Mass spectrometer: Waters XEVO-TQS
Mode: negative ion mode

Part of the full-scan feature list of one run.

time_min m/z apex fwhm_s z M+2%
2.02 61.515 3.0e6 155 - -
2.02 288.151 2.1e6 34 - -
2.06 61.963 5.1e6 163 - -
2.06 93.272 2.5e6 34 - -
2.15 146.987 3.8e6 24 - -
2.20 232.135 2.0e6 45 - -
2.20 180.407 1.9e6 74 - -
2.24 61.835 4.3e6 129 - -
2.24 160.688 3.7e6 18 - -
2.24 283.862 1.9e6 40 - -
2.28 61.771 4.3e6 158 - -
2.28 124.067 2.0e6 171 - -
2.28 287.831 1.9e6 40 - -
2.33 232.007 2.1e6 34 - -
2.37 62.283 4.1e6 16 - -
2.37 264.913 2.1e6 32 - -
2.37 232.199 2.1e6 29 - -
2.37 134.951 2.0e6 47 - -
2.37 267.089 2.0e6 42 - -
2.37 268.882 2.0e6 87 - -
2.37 156.847 1.9e6 26 - -
2.37 284.566 1.9e6 32 - -
2.42 162.993 2.4e6 29 - -
2.55 173.044 2.6e6 18 - -
2.55 92.823 2.0e6 71 - -
2.59 256.014 2.5e6 29 - -
2.59 151.789 2.3e6 76 - -
2.59 160.432 2.3e6 71 - -
2.64 93.016 2.2e6 79 - -
2.64 151.853 1.8e6 24 - -
2.68 135.015 2.6e6 24 - -
2.68 498.503 2.5e6 37 - -
2.68 479.299 2.1e6 21 - -
2.68 288.023 2.0e6 26 - -
2.68 162.673 2.0e6 82 - -
2.68 172.468 1.8e6 32 - -
2.72 61.579 3.6e6 82 - -
2.72 160.816 2.9e6 103 - -
2.72 151.725 2.3e6 42 - -
2.72 134.823 2.1e6 42 - -
2.72 170.932 2.0e6 82 - -
2.72 123.811 1.9e6 140 - -
2.81 114.848 3.6e6 16 - -
2.81 125.924 2.7e6 24 - -
2.81 125.988 2.2e6 87 - -
2.81 168.947 1.8e6 69 - -
2.86 233.288 3.8e6 37 - -
2.86 160.752 3.6e6 55 - -
2.86 162.737 3.5e6 24 - -
2.86 160.944 2.7e6 71 - -
2.86 58.442 2.6e6 26 - -
2.86 163.057 2.0e6 87 - -
2.86 136.552 1.9e6 47 - -
2.86 132.582 1.9e6 34 - -
2.86 284.054 1.9e6 29 - -
2.86 231.751 1.8e6 71 - -
2.90 62.219 3.9e6 18 - -
2.90 160.624 2.4e6 95 - -
2.90 162.545 2.0e6 76 - -
2.90 161.008 1.9e6 66 - -
2.90 233.352 1.8e6 66 - -
2.94 160.880 3.5e6 69 - -
2.94 498.311 2.1e6 50 - -
2.94 146.987 1.9e6 11 - -
2.99 147.179 2.7e6 40 - -
2.99 162.865 2.3e6 69 - -
2.99 146.603 2.2e6 16 - -
2.99 146.859 2.1e6 13 - -
3.03 232.967 6.4e6 53 - -
3.07 161.072 2.1e6 45 - -
3.07 201.086 2.1e6 40 - -
3.07 121.186 2.0e6 16 - -
3.07 146.667 2.0e6 42 - -
3.12 124.003 1.9e6 87 - -
3.16 233.224 3.9e6 66 - -
3.16 168.755 2.1e6 13 - -
3.16 160.496 2.0e6 103 - -
3.16 92.759 1.9e6 53 - -
3.21 164.529 3.3e6 24 - -
3.21 136.808 2.6e6 66 - -
3.25 232.583 4.7e6 111 - -
3.25 89.110 2.3e6 21 - -
3.29 162.609 3.2e6 13 - -
3.29 115.232 2.3e6 16 - -
3.29 268.754 2.1e6 13 - -
3.29 146.859 2.1e6 8 - -
3.29 146.923 1.9e6 79 - -
3.34 163.121 2.5e6 21 - -
3.34 132.838 2.0e6 61 - -
3.34 267.025 1.9e6 63 - -
3.34 126.116 1.9e6 58 - -
3.38 283.222 4.1e6 21 - -
3.38 160.368 2.0e6 47 - -
3.43 232.391 2.8e6 21 - -
3.43 268.690 1.9e6 45 - -
3.47 61.707 4.6e6 21 - -
3.47 217.347 2.7e6 24 - -
3.47 201.214 1.9e6 58 - -
3.51 201.150 2.4e6 42 - -
3.51 132.902 2.2e6 24 - -
3.51 162.417 2.0e6 111 - -
3.51 88.982 1.9e6 92 - -
3.56 200.829 3.1e6 26 - -
3.56 162.993 2.1e6 32 - -
3.60 267.089 2.2e6 26 - -
3.60 125.668 1.9e6 50 - -
3.65 231.815 2.1e6 42 - -
3.65 124.131 2.0e6 21 - -
3.65 151.725 1.9e6 40 - -
3.69 200.701 2.4e6 55 - -
3.73 165.234 4.3e6 11 - -
3.73 123.747 2.4e6 100 - -
3.73 120.802 2.0e6 32 - -
3.73 214.978 1.8e6 34 - -
3.73 168.755 1.8e6 40 - -
3.78 123.939 2.7e6 74 - -
3.78 128.037 2.0e6 11 - -
3.82 140.969 1.2e7 13 - -
3.82 141.289 7.3e6 13 - -
3.82 140.649 6.7e6 13 - -
3.82 140.457 2.3e6 47 - -
3.87 141.225 1.4e7 11 - -
3.87 140.841 1.1e7 11 - -
3.87 140.905 1.1e7 11 - -
3.87 141.161 1.1e7 13 - -
3.87 141.033 1.1e7 13 - -
3.87 141.097 1.0e7 11 - -
3.87 140.777 9.7e6 11 - -
3.87 140.713 9.0e6 13 - -
3.87 140.585 8.5e6 11 - -
3.87 140.521 4.6e6 13 - -
3.87 141.353 4.1e6 16 - -
3.87 231.943 2.2e6 71 - -
3.87 248.716 2.1e6 24 - -
3.91 88.918 2.5e6 24 - -
3.91 118.753 1.9e6 32 - -
4.00 499.015 2.6e6 42 - -
4.04 282.646 2.4e6 95 - -
4.04 121.122 2.1e6 21 - -
4.04 172.212 2.0e6 79 - -
4.08 121.186 2.8e6 40 - -
4.08 498.887 2.4e6 47 - -
4.08 255.630 2.2e6 34 - -
4.08 121.250 2.1e6 50 - -
4.08 340.709 1.9e6 29 - -
4.13 268.946 2.2e6 63 - -
4.13 123.683 2.0e6 37 - -
4.13 120.674 1.9e6 142 - -
4.13 200.637 1.9e6 13 - -
4.17 128.101 2.4e6 24 - -
4.22 256.206 1.9e6 92 - -
4.26 121.314 1.9e6 26 - -
4.26 118.817 1.9e6 66 - -
4.26 120.610 1.8e6 71 - -
4.30 164.658 4.7e6 113 - -
4.30 254.606 2.3e6 16 - -
4.35 156.847 1.8e6 16 - -
4.44 164.786 5.8e6 87 - -
4.44 164.722 5.4e6 79 - -
4.44 120.866 2.2e6 66 - -
4.48 165.106 5.3e6 108 - -
4.48 120.994 3.0e6 26 - -
4.48 136.872 1.9e6 50 - -
4.52 165.170 5.5e6 84 - -
4.52 165.234 4.3e6 63 - -
4.52 165.298 3.9e6 82 - -
4.52 171.956 2.7e6 21 - -
4.52 165.362 2.4e6 55 - -
4.52 187.129 2.2e6 95 - -
4.57 171.700 2.3e6 29 - -
4.61 117.025 3.2e6 16 - -
4.61 256.014 2.9e6 13 - -
4.61 341.285 2.3e6 32 - -
4.61 186.873 2.0e6 40 - -
4.66 123.875 2.8e6 16 - -
4.66 200.958 2.0e6 84 - -
4.70 120.930 3.6e6 11 - -
4.70 171.892 2.1e6 132 - -
4.74 164.850 5.5e6 148 - -
4.74 165.042 5.3e6 58 - -
4.74 164.465 2.2e6 40 - -
4.79 164.978 6.0e6 63 - -
4.79 62.027 5.0e6 74 - -
4.79 164.529 3.5e6 79 - -
4.79 477.955 3.2e6 26 - -
4.83 62.091 5.2e6 82 - -
4.88 187.001 2.0e6 69 - -
4.96 168.819 2.3e6 13 - -
5.01 172.020 2.5e6 63 - -
5.01 255.630 1.8e6 79 - -
5.05 171.828 2.1e6 53 - -
5.09 164.593 3.8e6 76 - -
5.09 123.555 2.4e6 37 - -
5.09 340.965 2.2e6 55 - -
5.14 232.903 3.0e6 32 - -
5.14 171.636 2.3e6 90 - -
5.14 232.647 1.9e6 21 - -
5.18 249.100 2.5e6 16 - -
5.18 114.528 2.3e6 105 - -
5.18 171.572 2.3e6 18 - -
5.18 120.738 2.1e6 18 - -
5.23 146.795 2.0e6 29 - -
5.27 141.353 2.0e6 45 - -
5.27 478.595 1.9e6 37 - -
5.27 137.000 1.9e6 63 - -
5.31 498.631 2.2e6 13 - -
5.31 147.115 1.8e6 26 - -
5.36 164.914 5.3e6 126 - -
5.36 114.784 3.7e6 84 - -
5.45 340.773 1.9e6 29 - -
5.49 172.084 2.1e6 18 - -
5.53 128.165 2.0e6 37 - -
5.58 125.924 2.7e6 16 - -
5.58 200.765 1.9e6 42 - -
5.58 172.212 1.8e6 24 - -
5.58 217.283 1.8e6 37 - -
5.62 62.155 3.9e6 37 - -
5.62 282.710 2.5e6 26 - -
5.62 451.070 2.0e6 34 - -
5.67 114.720 2.9e6 76 - -
5.71 121.058 2.9e6 37 - -
5.71 450.878 1.9e6 29 - -
5.75 94.616 2.1e6 24 - -
5.75 233.224 1.9e6 32 - -
5.80 114.592 2.5e6 63 - -
5.80 172.468 2.4e6 32 - -
5.80 118.881 2.4e6 24 - -
5.80 171.764 2.0e6 50 - -
5.80 232.967 1.9e6 50 - -
5.80 232.647 1.9e6 50 - -
5.84 117.089 2.4e6 74 - -
5.84 178.422 2.2e6 32 - -
5.89 172.788 2.5e6 71 - -
5.93 135.975 1.8e6 24 - -
6.02 116.512 2.1e6 47 - -
6.02 196.988 2.0e6 26 - -
6.02 264.849 1.8e6 32 - -
6.02 498.887 1.8e6 116 - -
6.06 172.980 2.4e6 87 - -
6.06 123.747 2.1e6 16 - -
6.10 478.531 2.1e6 13 - -
6.10 173.236 1.8e6 53 - -
6.15 61.643 3.5e6 34 - -
6.15 196.860 2.2e6 50 - -
6.19 256.142 1.8e6 45 - -
6.24 95.064 2.9e6 18 - -
6.24 194.748 2.1e6 24 - -
6.28 168.819 2.0e6 24 - -
6.32 136.744 2.1e6 45 - -
6.41 135.079 1.8e6 34 - -
6.46 116.640 3.8e6 11 - -
6.46 116.704 2.4e6 24 - -
6.46 121.250 2.1e6 42 - -
6.46 216.642 1.8e6 11 - -
6.50 477.891 2.3e6 16 - -
6.50 256.078 2.0e6 32 - -
6.59 164.786 7.1e6 11 - -
6.76 197.052 3.0e6 21 - -
6.76 179.575 1.9e6 42 - -
6.81 217.091 2.6e6 18 - -
6.85 114.656 2.6e6 150 - -
6.90 94.680 2.3e6 37 - -
6.94 114.912 3.2e6 40 - -
6.98 116.576 2.3e6 105 - -
6.98 196.668 2.0e6 24 - -
7.11 165.042 6.0e6 66 - -
7.11 165.234 3.5e6 79 - -
7.11 172.852 3.2e6 13 - -
7.11 238.921 1.9e6 32 - -
7.11 234.760 1.9e6 18 - -
7.16 164.529 3.8e6 37 - -
7.16 115.040 3.3e6 71 - -
7.16 238.793 2.4e6 32 - -
7.16 238.473 2.4e6 29 - -
7.16 240.522 2.3e6 21 - -
7.16 236.937 2.1e6 32 - -
7.16 237.257 1.9e6 47 - -
7.16 238.729 1.9e6 29 - -
7.16 239.049 1.8e6 37 - -
7.20 240.778 3.5e6 16 - -
7.20 237.897 1.9e6 29 - -
7.20 135.719 1.9e6 32 - -
7.25 346.022 5.8e7 8 - -
7.25 345.830 5.7e7 8 - -
7.25 345.766 5.6e7 8 - -
7.25 345.958 5.4e7 8 - -
7.25 346.086 5.3e7 8 - -
7.25 345.894 5.3e7 8 - -
7.25 346.214 5.1e7 8 - -
7.25 345.702 5.0e7 8 - -
7.25 346.150 4.8e7 8 - -
7.25 345.574 4.2e7 8 - -
7.25 345.638 4.2e7 8 - -
7.25 346.278 4.1e7 11 - -
7.25 346.342 3.3e7 11 - -
7.25 345.510 3.3e7 13 - -
7.25 345.446 3.0e7 8 - -
7.25 346.406 1.9e7 11 - -
7.25 345.382 1.7e7 8 - -
7.25 346.470 1.3e7 8 - -
7.25 347.047 8.1e6 8 - -
7.25 346.919 7.9e6 8 - -
7.25 346.534 7.6e6 13 - -
7.25 346.983 7.4e6 8 - -
7.25 347.111 7.4e6 8 - -
7.25 346.791 7.0e6 8 - -
7.25 346.663 6.8e6 11 - -
7.25 346.855 6.7e6 8 - -
7.25 346.599 6.2e6 11 - -
7.25 346.727 6.0e6 13 - -
7.25 194.876 5.4e6 18 - -
7.25 347.303 5.3e6 13 - -
7.25 345.318 4.8e6 8 - -
7.25 240.842 3.9e6 21 - -
7.25 240.906 3.0e6 26 - -
7.25 200.894 2.7e6 34 - -
7.25 96.537 2.6e6 16 - -
7.25 264.721 1.9e6 13 - -
7.25 310.685 1.9e6 18 - -
7.25 195.260 1.8e6 21 - -
7.29 347.239 5.4e6 13 - -
7.29 97.049 5.2e6 16 - -
7.29 312.478 4.4e6 16 - -
7.29 312.798 3.7e6 13 - -
7.29 97.177 3.7e6 13 - -
7.29 96.921 3.7e6 18 - -
7.29 236.809 3.6e6 18 - -
7.29 312.926 3.6e6 8 - -
7.29 240.970 3.5e6 21 - -
7.29 97.113 3.5e6 16 - -
7.29 96.473 3.5e6 21 - -
7.29 96.729 3.3e6 16 - -
7.29 241.034 3.2e6 13 - -
7.29 121.122 3.2e6 16 - -
7.29 96.857 2.9e6 16 - -
7.29 96.665 2.8e6 16 - -
7.29 96.601 2.7e6 29 - -
7.29 164.465 2.7e6 32 - -
7.29 165.362 2.6e6 119 - -
7.29 135.143 2.4e6 24 - -
7.29 234.824 2.3e6 26 - -
7.29 236.681 2.3e6 21 - -
7.29 312.222 2.1e6 16 - -
7.29 243.018 2.1e6 32 - -
7.29 265.169 2.0e6 16 - -
7.29 237.001 2.0e6 50 - -
7.29 239.113 1.9e6 24 - -
7.29 237.065 1.9e6 42 - -
7.29 265.297 1.9e6 26 - -
7.29 165.426 1.9e6 26 - -
7.29 264.849 1.9e6 34 - -
7.29 97.241 1.8e6 13 - -
7.33 194.748 5.4e6 24 - -
7.33 194.812 5.4e6 26 - -
7.33 164.722 4.8e6 47 - -
7.33 96.793 3.8e6 16 - -
7.33 240.650 3.8e6 26 - -
7.33 96.985 3.3e6 18 - -
7.33 240.586 3.1e6 24 - -
7.33 241.162 2.9e6 16 - -
7.33 240.714 2.4e6 42 - -
7.33 292.953 2.4e6 29 - -
7.33 314.975 2.2e6 18 - -
7.38 164.593 4.3e6 74 - -
7.38 241.098 3.7e6 26 - -
7.38 115.232 2.5e6 40 - -
7.38 120.738 2.2e6 71 - -
7.38 240.394 2.0e6 26 - -
7.38 135.015 2.0e6 13 - -
7.42 164.850 5.7e6 53 - -
7.47 61.899 4.5e6 21 - -
7.47 115.168 2.7e6 55 - -
7.47 155.054 2.0e6 24 - -
7.51 61.835 3.9e6 18 - -
7.51 216.899 2.6e6 32 - -
7.51 127.909 2.1e6 34 - -
7.55 164.658 4.2e6 50 - -
7.55 116.512 2.4e6 13 - -
7.60 217.219 1.8e6 82 - -
7.64 165.170 5.0e6 55 - -
7.69 216.963 2.1e6 124 - -
7.77 272.915 2.6e6 29 - -
7.82 154.734 3.4e6 8 - -
7.82 232.775 2.8e6 66 - -
7.86 208.960 2.4e6 92 - -
7.91 224.709 3.2e6 42 - -
7.95 224.965 2.5e6 26 - -
7.95 120.866 2.3e6 16 - -
7.95 154.606 2.2e6 18 - -
7.99 116.769 3.1e6 18 - -
7.99 224.581 2.5e6 63 - -
7.99 121.250 2.1e6 26 - -
7.99 286.935 2.0e6 74 - -
8.04 172.788 3.6e6 29 - -
8.04 225.157 3.5e6 21 - -
8.04 232.711 3.0e6 21 - -
8.04 225.093 2.9e6 42 - -
8.04 224.517 2.6e6 13 - -
8.04 256.014 2.2e6 13 - -
8.04 264.657 2.0e6 42 - -
